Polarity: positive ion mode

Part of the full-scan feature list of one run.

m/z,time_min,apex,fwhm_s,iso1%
160.953,1.04,3.3e1,3,-
201.977,1.05,7.4e1,4,-
100.509,1.05,3.0e1,6,-
233.970,1.06,6.0e1,3,-
160.950,1.06,4.2e1,8,-
366.982,1.06,4.0e1,8,-
117.960,1.06,3.7e1,4,-
371.008,1.06,3.6e1,5,-
110.011,1.06,3.4e1,3,-
127.041,1.07,3.3e1,8,-
287.036,1.07,3.1e1,4,-
411.000,1.07,3.8e1,4,-
386.843,1.07,3.2e1,4,-
298.086,1.07,3.2e1,4,-
264.968,1.07,3.0e1,3,-
218.984,1.07,3.0e1,10,-
131.040,1.08,4.4e1,8,-
310.973,1.08,3.9e1,6,-
201.972,1.09,7.7e1,6,-
110.010,1.10,4.2e1,24,-
334.972,1.10,3.3e1,5,-
312.996,1.10,3.2e1,6,-
172.978,1.12,6.1e1,5,-
172.975,1.12,6.9e1,10,-
142.992,1.13,4.5e1,5,-
495.980,1.13,3.3e1,4,-
182.971,1.14,9.2e1,5,-
250.970,1.14,5.8e1,8,-
149.935,1.14,4.2e1,21,-
131.034,1.14,3.0e1,10,-
169.977,1.15,5.5e1,10,-
446.856,1.15,3.3e1,7,-
100.506,1.15,3.0e1,3,-
396.992,1.16,1.2e2,7,-
328.969,1.16,3.9e1,6,-
175.021,1.16,3.0e1,10,-
322.971,1.17,1.1e2,5,15
230.986,1.17,8.0e1,3,-
238.952,1.17,7.1e1,7,-
187.982,1.17,6.4e1,10,-
336.969,1.17,5.9e1,8,-
234.955,1.17,5.2e1,7,-
368.974,1.17,5.2e1,6,-
317.967,1.17,3.7e1,4,-
380.850,1.17,3.6e1,8,-
371.009,1.17,2.9e1,3,-
277.972,1.18,7.6e1,6,-
398.989,1.18,6.3e1,7,-
325.969,1.18,5.0e1,8,-
190.950,1.18,4.9e1,9,-
183.967,1.18,4.7e1,4,-
125.976,1.18,3.8e1,5,-
382.840,1.18,3.3e1,9,-
238.947,1.18,8.5e1,3,-
364.976,1.18,6.0e1,6,-
117.962,1.18,5.0e1,6,-
161.968,1.18,2.9e1,17,-
232.973,1.19,4.1e1,3,-
366.982,1.20,8.5e1,7,-
185.969,1.20,4.2e1,7,-
227.980,1.21,3.6e1,5,-
223.067,1.22,3.7e1,9,-
308.975,1.23,4.6e1,10,-
273.979,1.23,1.0e2,5,-
408.986,1.23,9.2e1,4,-
368.979,1.23,5.1e1,6,-
271.973,1.24,1.2e2,13,23
278.965,1.24,9.7e1,4,-
281.053,1.24,8.8e1,13,-
410.993,1.24,5.4e1,3,-
275.979,1.24,4.2e1,4,-
439.002,1.24,3.7e1,7,-
188.978,1.24,3.0e1,4,-
238.950,1.25,5.0e1,5,-
380.843,1.25,4.5e1,6,-
406.983,1.25,4.2e1,2,-
144.962,1.25,3.1e1,4,-
281.049,1.26,7.8e1,5,-
147.943,1.27,7.1e1,7,-
256.081,1.27,4.7e1,6,-
124.039,1.27,4.3e1,7,-
223.064,1.27,4.3e1,29,-
384.842,1.27,3.3e1,4,-
297.082,1.28,1.0e2,37,-
139.988,1.28,7.5e1,13,-
142.964,1.28,3.6e1,13,-
158.965,1.29,7.2e1,8,-
223.068,1.29,4.7e1,9,-
477.959,1.30,1.1e2,2,-
182.032,1.30,6.7e1,2,-
686.012,1.30,4.5e1,3,-
243.975,1.31,7.1e1,13,-
341.002,1.31,6.9e1,4,-
298.087,1.31,3.9e1,17,-
189.041,1.31,3.1e1,9,-
164.019,1.31,2.9e1,2,-
169.036,1.32,5.0e1,5,-
116.954,1.32,4.4e1,27,-
130.968,1.32,3.2e1,5,-
263.011,1.33,4.4e1,4,-
